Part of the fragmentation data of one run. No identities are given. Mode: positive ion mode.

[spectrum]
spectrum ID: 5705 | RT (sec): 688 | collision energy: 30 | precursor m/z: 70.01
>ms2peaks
#1 m/z = 55.1321, height = 100
#2 m/z = 61.6128, height = 97

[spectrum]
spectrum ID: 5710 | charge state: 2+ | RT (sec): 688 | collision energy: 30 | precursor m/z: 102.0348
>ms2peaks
#1 m/z = 56.9658, height = 33
#2 m/z = 59.0615, height = 36
#3 m/z = 60.0455, height = 100
#4 m/z = 61.0407, height = 7
#5 m/z = 61.0486, height = 4
#6 m/z = 67.5110, height = 10
#7 m/z = 76.5162, height = 14
#8 m/z = 79.0188, height = 8
#9 m/z = 88.0243, height = 17

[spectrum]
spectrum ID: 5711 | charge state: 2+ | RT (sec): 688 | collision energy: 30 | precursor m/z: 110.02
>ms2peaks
#1 m/z = 76.5161, height = 5
#2 m/z = 77.9997, height = 3
#3 m/z = 85.5213, height = 5
#4 m/z = 86.5065, height = 4
#5 m/z = 87.0050, height = 100
#6 m/z = 87.5066, height = 6
#7 m/z = 96.0103, height = 30
#8 m/z = 97.0105, height = 4
#9 m/z = 98.5130, height = 8
#10 m/z = 113.9645, height = 23
#11 m/z = 131.9749, height = 19

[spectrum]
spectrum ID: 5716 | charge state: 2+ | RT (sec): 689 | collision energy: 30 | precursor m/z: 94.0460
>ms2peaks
#1 m/z = 59.5222, height = 13
#2 m/z = 62.0245, height = 4
#3 m/z = 68.5273, height = 12
#4 m/z = 71.0300, height = 100
#5 m/z = 71.5306, height = 15
#6 m/z = 72.0289, height = 10
#7 m/z = 80.0352, height = 65
#8 m/z = 80.5359, height = 9
#9 m/z = 81.0338, height = 5
#10 m/z = 82.5379, height = 15
#11 m/z = 89.0402, height = 4
#12 m/z = 91.5432, height = 5
#13 m/z = 100.0253, height = 4
#14 m/z = 118.0356, height = 3

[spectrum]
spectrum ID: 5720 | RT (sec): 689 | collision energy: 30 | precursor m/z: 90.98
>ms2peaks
#1 m/z = 54.1702, height = 100
#2 m/z = 55.2129, height = 77
#3 m/z = 55.9678, height = 82
#4 m/z = 70.7478, height = 99

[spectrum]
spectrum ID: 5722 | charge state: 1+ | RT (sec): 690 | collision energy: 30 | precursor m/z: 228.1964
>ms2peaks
#1 m/z = 55.0553, height = 16
#2 m/z = 67.0552, height = 30
#3 m/z = 69.0708, height = 21
#4 m/z = 81.0707, height = 43
#5 m/z = 83.0863, height = 52
#6 m/z = 93.0707, height = 10
#7 m/z = 95.0864, height = 100
#8 m/z = 97.1020, height = 29
#9 m/z = 109.1019, height = 70
#10 m/z = 111.0811, height = 11
#11 m/z = 119.0862, height = 13
#12 m/z = 133.1016, height = 15
#13 m/z = 175.1488, height = 40
#14 m/z = 193.1593, height = 15

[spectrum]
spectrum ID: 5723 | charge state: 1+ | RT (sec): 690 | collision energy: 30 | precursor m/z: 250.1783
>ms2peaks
#1 m/z = 61.9504, height = 2
#2 m/z = 84.9607, height = 2
#3 m/z = 85.9157, height = 2
#4 m/z = 204.9574, height = 2
#5 m/z = 226.9549, height = 3
#6 m/z = 245.7360, height = 2
#7 m/z = 250.1785, height = 100

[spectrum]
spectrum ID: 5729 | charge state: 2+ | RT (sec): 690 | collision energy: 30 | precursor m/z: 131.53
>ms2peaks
#1 m/z = 56.9657, height = 15
#2 m/z = 76.5160, height = 45
#3 m/z = 85.5211, height = 38
#4 m/z = 87.0048, height = 100
#5 m/z = 88.0049, height = 54
#6 m/z = 88.0239, height = 71
#7 m/z = 89.0026, height = 17
#8 m/z = 96.0101, height = 17
#9 m/z = 97.0101, height = 83
#10 m/z = 97.0291, height = 44
#11 m/z = 98.0078, height = 25
#12 m/z = 98.5127, height = 24
#13 m/z = 99.5127, height = 34
#14 m/z = 108.5178, height = 15

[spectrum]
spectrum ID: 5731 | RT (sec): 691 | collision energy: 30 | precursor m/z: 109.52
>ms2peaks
#1 m/z = 77.9993, height = 4
#2 m/z = 86.0071, height = 4
#3 m/z = 87.0048, height = 100
#4 m/z = 96.0101, height = 30

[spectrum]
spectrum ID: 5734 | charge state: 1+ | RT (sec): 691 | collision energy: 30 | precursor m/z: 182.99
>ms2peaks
#1 m/z = 69.0345, height = 6
#2 m/z = 72.9380, height = 14
#3 m/z = 90.9487, height = 8
#4 m/z = 113.9644, height = 86
#5 m/z = 131.9748, height = 100
#6 m/z = 141.9595, height = 17
#7 m/z = 154.9909, height = 7
#8 m/z = 159.9695, height = 36

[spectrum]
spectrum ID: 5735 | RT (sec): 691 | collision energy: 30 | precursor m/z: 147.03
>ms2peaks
#1 m/z = 64.9281, height = 12
#2 m/z = 84.0455, height = 4
#3 m/z = 97.0085, height = 3
#4 m/z = 122.0196, height = 8
#5 m/z = 123.9649, height = 51
#6 m/z = 124.0153, height = 100
#7 m/z = 142.0256, height = 31
#8 m/z = 147.0314, height = 11

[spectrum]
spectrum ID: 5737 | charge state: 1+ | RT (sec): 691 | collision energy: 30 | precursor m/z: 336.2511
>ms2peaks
#1 m/z = 59.0793, height = 7
#2 m/z = 90.9775, height = 7
#3 m/z = 126.0073, height = 6
#4 m/z = 336.2513, height = 100

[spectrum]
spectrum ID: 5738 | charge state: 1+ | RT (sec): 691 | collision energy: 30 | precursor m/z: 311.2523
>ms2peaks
#1 m/z = 71.0267, height = 10
#2 m/z = 95.0502, height = 12
#3 m/z = 139.0762, height = 13
#4 m/z = 251.2366, height = 9
#5 m/z = 260.0170, height = 9
#6 m/z = 311.2517, height = 100

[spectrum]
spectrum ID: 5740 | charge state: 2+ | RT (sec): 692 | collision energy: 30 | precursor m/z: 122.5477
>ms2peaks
#1 m/z = 56.9659, height = 34
#2 m/z = 58.5054, height = 4
#3 m/z = 67.5108, height = 15
#4 m/z = 70.0134, height = 6
#5 m/z = 76.5161, height = 13
#6 m/z = 79.0188, height = 58
#7 m/z = 88.0241, height = 100
#8 m/z = 88.5260, height = 5
#9 m/z = 90.5266, height = 5
#10 m/z = 97.0293, height = 12
#11 m/z = 99.5317, height = 7

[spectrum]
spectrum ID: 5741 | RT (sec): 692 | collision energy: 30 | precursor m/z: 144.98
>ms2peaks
#1 m/z = 59.0615, height = 6
#2 m/z = 60.9588, height = 3
#3 m/z = 62.9301, height = 20
#4 m/z = 81.0153, height = 11
#5 m/z = 89.0220, height = 4
#6 m/z = 90.0205, height = 25
#7 m/z = 97.0086, height = 6
#8 m/z = 121.9668, height = 100
#9 m/z = 122.0199, height = 87
#10 m/z = 144.9828, height = 8

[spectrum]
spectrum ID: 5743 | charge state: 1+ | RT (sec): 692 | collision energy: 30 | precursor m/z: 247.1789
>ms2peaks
#1 m/z = 124.0876, height = 100
#2 m/z = 148.0880, height = 4
#3 m/z = 247.1789, height = 27

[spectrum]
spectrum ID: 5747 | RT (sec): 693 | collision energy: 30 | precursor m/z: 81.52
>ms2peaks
#1 m/z = 54.0347, height = 100
#2 m/z = 65.8001, height = 57

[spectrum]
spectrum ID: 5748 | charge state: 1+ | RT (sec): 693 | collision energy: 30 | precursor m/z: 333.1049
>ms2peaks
#1 m/z = 81.9069, height = 2
#2 m/z = 84.0598, height = 2
#3 m/z = 93.9157, height = 2
#4 m/z = 136.9960, height = 2
#5 m/z = 230.0476, height = 2
#6 m/z = 324.3757, height = 2
#7 m/z = 333.1039, height = 100

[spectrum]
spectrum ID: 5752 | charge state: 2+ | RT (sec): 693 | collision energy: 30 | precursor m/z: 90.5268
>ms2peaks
#1 m/z = 55.4975, height = 96
#2 m/z = 56.2168, height = 88
#3 m/z = 60.4826, height = 87
#4 m/z = 72.0302, height = 95
#5 m/z = 109.9228, height = 100
#6 m/z = 161.0444, height = 100

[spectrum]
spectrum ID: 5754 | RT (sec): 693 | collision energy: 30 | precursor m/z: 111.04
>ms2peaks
#1 m/z = 56.9660, height = 5
#2 m/z = 72.9380, height = 3
#3 m/z = 77.9992, height = 4
#4 m/z = 87.0051, height = 100
#5 m/z = 88.0051, height = 3
#6 m/z = 88.0242, height = 4
#7 m/z = 96.0105, height = 29
#8 m/z = 97.0104, height = 15

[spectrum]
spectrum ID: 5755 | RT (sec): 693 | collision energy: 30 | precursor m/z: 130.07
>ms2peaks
#1 m/z = 77.9996, height = 5
#2 m/z = 86.0073, height = 5
#3 m/z = 87.0050, height = 100
#4 m/z = 96.0103, height = 21
#5 m/z = 110.0207, height = 3
#6 m/z = 113.9646, height = 11

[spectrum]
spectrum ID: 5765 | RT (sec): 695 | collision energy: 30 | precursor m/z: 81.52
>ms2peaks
#1 m/z = 53.4213, height = 50
#2 m/z = 54.0348, height = 100

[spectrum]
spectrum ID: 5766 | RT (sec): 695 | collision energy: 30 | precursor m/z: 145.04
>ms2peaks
#1 m/z = 59.0613, height = 5
#2 m/z = 60.9586, height = 4
#3 m/z = 62.9301, height = 18
#4 m/z = 81.0152, height = 15
#5 m/z = 90.0205, height = 27
#6 m/z = 97.0082, height = 6
#7 m/z = 99.0252, height = 4
#8 m/z = 99.0448, height = 5
#9 m/z = 103.9561, height = 3
#10 m/z = 121.9667, height = 100
#11 m/z = 122.0198, height = 81

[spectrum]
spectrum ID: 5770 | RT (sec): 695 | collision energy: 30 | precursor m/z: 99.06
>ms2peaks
#1 m/z = 57.0459, height = 94
#2 m/z = 58.0299, height = 3
#3 m/z = 83.0136, height = 3
#4 m/z = 83.0866, height = 3
#5 m/z = 99.0561, height = 100

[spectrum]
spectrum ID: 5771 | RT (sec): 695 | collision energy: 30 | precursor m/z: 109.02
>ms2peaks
#1 m/z = 72.9380, height = 3
#2 m/z = 77.9996, height = 3
#3 m/z = 86.0073, height = 8
#4 m/z = 87.0051, height = 100
#5 m/z = 96.0104, height = 29

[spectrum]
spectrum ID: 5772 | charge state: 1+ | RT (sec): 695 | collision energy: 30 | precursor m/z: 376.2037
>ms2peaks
#1 m/z = 79.1052, height = 4
#2 m/z = 101.0751, height = 5
#3 m/z = 111.1343, height = 4
#4 m/z = 352.8635, height = 5
#5 m/z = 376.2026, height = 100

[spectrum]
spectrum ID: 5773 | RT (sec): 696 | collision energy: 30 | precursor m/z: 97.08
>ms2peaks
#1 m/z = 56.0506, height = 100
#2 m/z = 56.9659, height = 4
#3 m/z = 57.0458, height = 5
#4 m/z = 57.0539, height = 4
#5 m/z = 97.0768, height = 45

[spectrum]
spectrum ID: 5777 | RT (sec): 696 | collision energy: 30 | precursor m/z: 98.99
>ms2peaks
#1 m/z = 57.0459, height = 100

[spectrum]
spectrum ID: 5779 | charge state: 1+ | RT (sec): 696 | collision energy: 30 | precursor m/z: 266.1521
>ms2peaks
#1 m/z = 87.8800, height = 75
#2 m/z = 89.8883, height = 79
#3 m/z = 107.0861, height = 100
#4 m/z = 111.8891, height = 94
#5 m/z = 220.9074, height = 94

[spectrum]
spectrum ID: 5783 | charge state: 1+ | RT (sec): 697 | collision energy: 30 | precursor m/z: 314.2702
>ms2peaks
#1 m/z = 66.9125, height = 40
#2 m/z = 81.0711, height = 59
#3 m/z = 95.0865, height = 100
#4 m/z = 109.1021, height = 67
#5 m/z = 135.1174, height = 45
#6 m/z = 150.8844, height = 41
#7 m/z = 209.9209, height = 47

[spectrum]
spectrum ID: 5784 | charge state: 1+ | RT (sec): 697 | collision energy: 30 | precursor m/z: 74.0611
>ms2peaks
#1 m/z = 56.0507, height = 37
#2 m/z = 57.0346, height = 15
#3 m/z = 58.0298, height = 3
#4 m/z = 72.3557, height = 1
#5 m/z = 74.0611, height = 100

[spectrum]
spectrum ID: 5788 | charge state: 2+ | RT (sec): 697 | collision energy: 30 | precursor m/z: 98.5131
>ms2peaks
#1 m/z = 56.9658, height = 3
#2 m/z = 57.0457, height = 100
#3 m/z = 58.0296, height = 3
#4 m/z = 116.9951, height = 6

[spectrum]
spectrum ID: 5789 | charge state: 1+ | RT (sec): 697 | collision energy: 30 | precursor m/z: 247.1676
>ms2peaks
#1 m/z = 124.0874, height = 100
#2 m/z = 125.0912, height = 3

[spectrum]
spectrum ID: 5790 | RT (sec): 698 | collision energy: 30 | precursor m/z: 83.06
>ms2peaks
#1 m/z = 53.5593, height = 22
#2 m/z = 57.1976, height = 18
#3 m/z = 83.0612, height = 100

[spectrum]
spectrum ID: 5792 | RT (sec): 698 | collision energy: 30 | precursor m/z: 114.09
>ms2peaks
#1 m/z = 62.0247, height = 4
#2 m/z = 71.0300, height = 100
#3 m/z = 80.0352, height = 49
#4 m/z = 96.0816, height = 4
#5 m/z = 114.0920, height = 25

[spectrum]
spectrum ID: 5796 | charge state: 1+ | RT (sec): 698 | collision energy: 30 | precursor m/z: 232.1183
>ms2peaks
#1 m/z = 79.0425, height = 59
#2 m/z = 85.0294, height = 97
#3 m/z = 92.1003, height = 69
#4 m/z = 104.0712, height = 75
#5 m/z = 110.0720, height = 87
#6 m/z = 111.0445, height = 70
#7 m/z = 129.0547, height = 76
#8 m/z = 130.0654, height = 100
#9 m/z = 164.9308, height = 58
#10 m/z = 168.2118, height = 63
#11 m/z = 175.8075, height = 57
#12 m/z = 200.1319, height = 100

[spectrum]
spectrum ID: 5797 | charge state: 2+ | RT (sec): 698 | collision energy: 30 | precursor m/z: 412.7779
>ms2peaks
#1 m/z = 73.0707, height = 14
#2 m/z = 86.0973, height = 35
#3 m/z = 141.8258, height = 17
#4 m/z = 319.1956, height = 20
#5 m/z = 337.2063, height = 80
#6 m/z = 338.2096, height = 18
#7 m/z = 506.3619, height = 100
#8 m/z = 531.6823, height = 17
#9 m/z = 677.6460, height = 19

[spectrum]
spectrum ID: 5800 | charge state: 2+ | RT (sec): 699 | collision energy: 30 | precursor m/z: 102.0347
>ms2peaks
#1 m/z = 56.9659, height = 28
#2 m/z = 59.0614, height = 30
#3 m/z = 60.0455, height = 100
#4 m/z = 61.0406, height = 5
#5 m/z = 61.0488, height = 4
#6 m/z = 67.5109, height = 10
#7 m/z = 76.5162, height = 11
#8 m/z = 79.0189, height = 7
#9 m/z = 88.0242, height = 19

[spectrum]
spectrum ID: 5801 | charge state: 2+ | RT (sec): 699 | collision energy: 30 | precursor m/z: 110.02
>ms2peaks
#1 m/z = 76.5162, height = 6
#2 m/z = 77.9996, height = 3
#3 m/z = 85.5216, height = 4
#4 m/z = 86.5066, height = 4
#5 m/z = 87.0049, height = 100
#6 m/z = 87.5066, height = 7
#7 m/z = 96.0104, height = 32
#8 m/z = 97.0105, height = 4
#9 m/z = 98.5131, height = 10
#10 m/z = 113.9647, height = 24
#11 m/z = 131.9751, height = 17

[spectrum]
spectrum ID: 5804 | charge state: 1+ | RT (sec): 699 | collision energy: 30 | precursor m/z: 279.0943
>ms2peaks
#1 m/z = 80.9487, height = 3
#2 m/z = 86.0971, height = 1
#3 m/z = 90.9776, height = 2
#4 m/z = 149.0237, height = 2
#5 m/z = 219.0577, height = 16
#6 m/z = 279.0943, height = 100

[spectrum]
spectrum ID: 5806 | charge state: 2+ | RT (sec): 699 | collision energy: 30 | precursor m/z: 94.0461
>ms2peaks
#1 m/z = 59.5221, height = 13
#2 m/z = 62.0247, height = 3
#3 m/z = 68.5274, height = 13
#4 m/z = 71.0300, height = 100
#5 m/z = 71.5308, height = 15
#6 m/z = 72.0289, height = 11
#7 m/z = 80.0353, height = 70
#8 m/z = 80.5357, height = 10
#9 m/z = 81.0339, height = 8
#10 m/z = 82.5380, height = 16
#11 m/z = 89.0404, height = 3
#12 m/z = 91.5433, height = 6
#13 m/z = 100.0250, height = 5
#14 m/z = 118.0355, height = 5

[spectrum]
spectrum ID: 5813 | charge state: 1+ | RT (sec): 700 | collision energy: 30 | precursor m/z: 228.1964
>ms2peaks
#1 m/z = 67.0552, height = 19
#2 m/z = 69.0709, height = 19
#3 m/z = 81.0708, height = 46
#4 m/z = 83.0863, height = 58
#5 m/z = 90.9777, height = 20
#6 m/z = 95.0866, height = 100
#7 m/z = 97.1022, height = 36
#8 m/z = 109.1018, height = 74
#9 m/z = 119.0863, height = 21
#10 m/z = 119.9761, height = 30
#11 m/z = 133.1018, height = 23
#12 m/z = 163.9411, height = 11
#13 m/z = 175.1490, height = 44
#14 m/z = 181.9520, height = 31

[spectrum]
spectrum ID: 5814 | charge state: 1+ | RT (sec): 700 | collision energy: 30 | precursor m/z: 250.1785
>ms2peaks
#1 m/z = 101.0548, height = 9
#2 m/z = 149.0599, height = 13
#3 m/z = 205.1249, height = 12
#4 m/z = 250.1793, height = 100

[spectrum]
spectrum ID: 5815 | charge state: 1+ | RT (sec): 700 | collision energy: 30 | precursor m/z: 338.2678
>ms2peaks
#1 m/z = 59.0614, height = 4
#2 m/z = 117.0775, height = 2
#3 m/z = 126.1570, height = 2
#4 m/z = 171.1393, height = 3
#5 m/z = 338.2667, height = 100

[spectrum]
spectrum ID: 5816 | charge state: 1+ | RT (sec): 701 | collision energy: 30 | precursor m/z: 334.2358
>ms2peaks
#1 m/z = 59.9799, height = 5
#2 m/z = 69.0708, height = 6
#3 m/z = 147.8738, height = 6
#4 m/z = 203.0026, height = 5
#5 m/z = 334.2363, height = 100

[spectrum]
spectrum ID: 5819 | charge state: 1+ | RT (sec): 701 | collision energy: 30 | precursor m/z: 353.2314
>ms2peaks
#1 m/z = 60.9761, height = 14
#2 m/z = 115.9830, height = 16
#3 m/z = 210.2330, height = 15
#4 m/z = 210.8356, height = 19
#5 m/z = 221.0168, height = 16
#6 m/z = 249.2563, height = 16
#7 m/z = 353.2323, height = 100

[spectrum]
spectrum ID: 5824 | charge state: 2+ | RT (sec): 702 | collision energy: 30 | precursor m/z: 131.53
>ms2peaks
#1 m/z = 56.9658, height = 15
#2 m/z = 76.5162, height = 42
#3 m/z = 85.5213, height = 47
#4 m/z = 87.0050, height = 100
#5 m/z = 88.0051, height = 47
#6 m/z = 88.0242, height = 76
#7 m/z = 96.0103, height = 31
#8 m/z = 97.0104, height = 98
#9 m/z = 97.0294, height = 63
#10 m/z = 98.0081, height = 35
#11 m/z = 98.5130, height = 26
#12 m/z = 99.5130, height = 39
#13 m/z = 106.0156, height = 16
#14 m/z = 108.5182, height = 25

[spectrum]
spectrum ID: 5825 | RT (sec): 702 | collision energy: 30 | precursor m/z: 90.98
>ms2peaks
#1 m/z = 64.2018, height = 100

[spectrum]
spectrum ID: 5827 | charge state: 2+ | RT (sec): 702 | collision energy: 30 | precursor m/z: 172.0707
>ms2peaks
#1 m/z = 72.0453, height = 19
#2 m/z = 88.9535, height = 9
#3 m/z = 89.0720, height = 28
#4 m/z = 89.9408, height = 4
#5 m/z = 107.9510, height = 10
#6 m/z = 109.1017, height = 12
#7 m/z = 122.0201, height = 32
#8 m/z = 125.9618, height = 28
#9 m/z = 130.0618, height = 4
#10 m/z = 130.9670, height = 18
#11 m/z = 135.0392, height = 23
#12 m/z = 144.0442, height = 8
#13 m/z = 148.9777, height = 100
#14 m/z = 150.0151, height = 78

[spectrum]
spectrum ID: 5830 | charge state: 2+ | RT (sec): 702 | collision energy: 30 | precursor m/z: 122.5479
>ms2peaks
#1 m/z = 56.9659, height = 34
#2 m/z = 58.5054, height = 6
#3 m/z = 67.5108, height = 12
#4 m/z = 70.0135, height = 5
#5 m/z = 76.5162, height = 13
#6 m/z = 79.0189, height = 62
#7 m/z = 88.0242, height = 100
#8 m/z = 88.5260, height = 4
#9 m/z = 90.5267, height = 4
#10 m/z = 97.0294, height = 11
#11 m/z = 99.5319, height = 6

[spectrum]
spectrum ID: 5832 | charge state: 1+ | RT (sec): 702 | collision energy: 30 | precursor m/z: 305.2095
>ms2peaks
#1 m/z = 50.0000, height = 14
#2 m/z = 99.9575, height = 13
#3 m/z = 117.0642, height = 13
#4 m/z = 129.0191, height = 62
#5 m/z = 268.2531, height = 14
#6 m/z = 305.2094, height = 100

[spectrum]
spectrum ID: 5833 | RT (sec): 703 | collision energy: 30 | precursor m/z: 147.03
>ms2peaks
#1 m/z = 64.9284, height = 10
#2 m/z = 97.0086, height = 4
#3 m/z = 122.0200, height = 5
#4 m/z = 123.9650, height = 56
#5 m/z = 124.0154, height = 100
#6 m/z = 142.0261, height = 32
#7 m/z = 147.0317, height = 10

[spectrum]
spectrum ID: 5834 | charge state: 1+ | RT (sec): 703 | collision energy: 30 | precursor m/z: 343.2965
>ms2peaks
#1 m/z = 240.2331, height = 100
#2 m/z = 241.2360, height = 10

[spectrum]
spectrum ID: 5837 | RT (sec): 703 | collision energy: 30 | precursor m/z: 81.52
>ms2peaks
#1 m/z = 54.0347, height = 100
#2 m/z = 55.3528, height = 54
#3 m/z = 64.9349, height = 57
#4 m/z = 75.7584, height = 51
#5 m/z = 76.7978, height = 51

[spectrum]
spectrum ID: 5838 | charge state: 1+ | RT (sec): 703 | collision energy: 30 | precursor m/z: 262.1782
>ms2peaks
#1 m/z = 77.9919, height = 4
#2 m/z = 90.9775, height = 76
#3 m/z = 92.0986, height = 5
#4 m/z = 262.1795, height = 100

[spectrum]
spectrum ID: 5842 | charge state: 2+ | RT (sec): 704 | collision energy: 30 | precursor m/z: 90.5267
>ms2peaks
#1 m/z = 50.8693, height = 81
#2 m/z = 58.3251, height = 72
#3 m/z = 70.4913, height = 78
#4 m/z = 72.0452, height = 100
#5 m/z = 72.0822, height = 85
#6 m/z = 72.9424, height = 73

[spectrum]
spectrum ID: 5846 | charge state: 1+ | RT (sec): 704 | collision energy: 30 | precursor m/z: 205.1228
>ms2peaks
#1 m/z = 91.0550, height = 50
#2 m/z = 131.0857, height = 100
#3 m/z = 132.0891, height = 8
#4 m/z = 141.9787, height = 5

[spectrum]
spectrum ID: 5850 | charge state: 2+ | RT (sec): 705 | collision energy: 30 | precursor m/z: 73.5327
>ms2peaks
#1 m/z = 55.3025, height = 4
#2 m/z = 56.0507, height = 100
#3 m/z = 57.0346, height = 49
#4 m/z = 57.0708, height = 8
#5 m/z = 75.2042, height = 4
#6 m/z = 86.7041, height = 4
#7 m/z = 95.0416, height = 4
#8 m/z = 132.7081, height = 5
#9 m/z = 137.2052, height = 4

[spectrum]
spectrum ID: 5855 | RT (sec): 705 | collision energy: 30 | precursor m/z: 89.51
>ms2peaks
#1 m/z = 55.0551, height = 17
#2 m/z = 71.0694, height = 19
#3 m/z = 72.0453, height = 18
#4 m/z = 72.0817, height = 100

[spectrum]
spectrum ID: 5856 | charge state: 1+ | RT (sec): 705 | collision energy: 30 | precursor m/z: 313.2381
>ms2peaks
#1 m/z = 67.0551, height = 20
#2 m/z = 69.0709, height = 24
#3 m/z = 81.0706, height = 38
#4 m/z = 84.9102, height = 19
#5 m/z = 85.1020, height = 97
#6 m/z = 95.0862, height = 100
#7 m/z = 99.0816, height = 21
#8 m/z = 109.1024, height = 23
#9 m/z = 113.0968, height = 91
#10 m/z = 121.1012, height = 71
#11 m/z = 139.1122, height = 30
#12 m/z = 147.1176, height = 23
#13 m/z = 248.9029, height = 31
#14 m/z = 277.2170, height = 24

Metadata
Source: Zea mays
Mass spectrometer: Thermo Q Exactive Orbitrap
Method: positive mode
Treatment: control temperature (normal day / normal night)
Time: 16 days after pollination
Material: Maize kernel
Sample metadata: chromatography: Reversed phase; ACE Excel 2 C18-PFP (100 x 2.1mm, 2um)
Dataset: 2014 Biotron Experiment Metabolites
Repository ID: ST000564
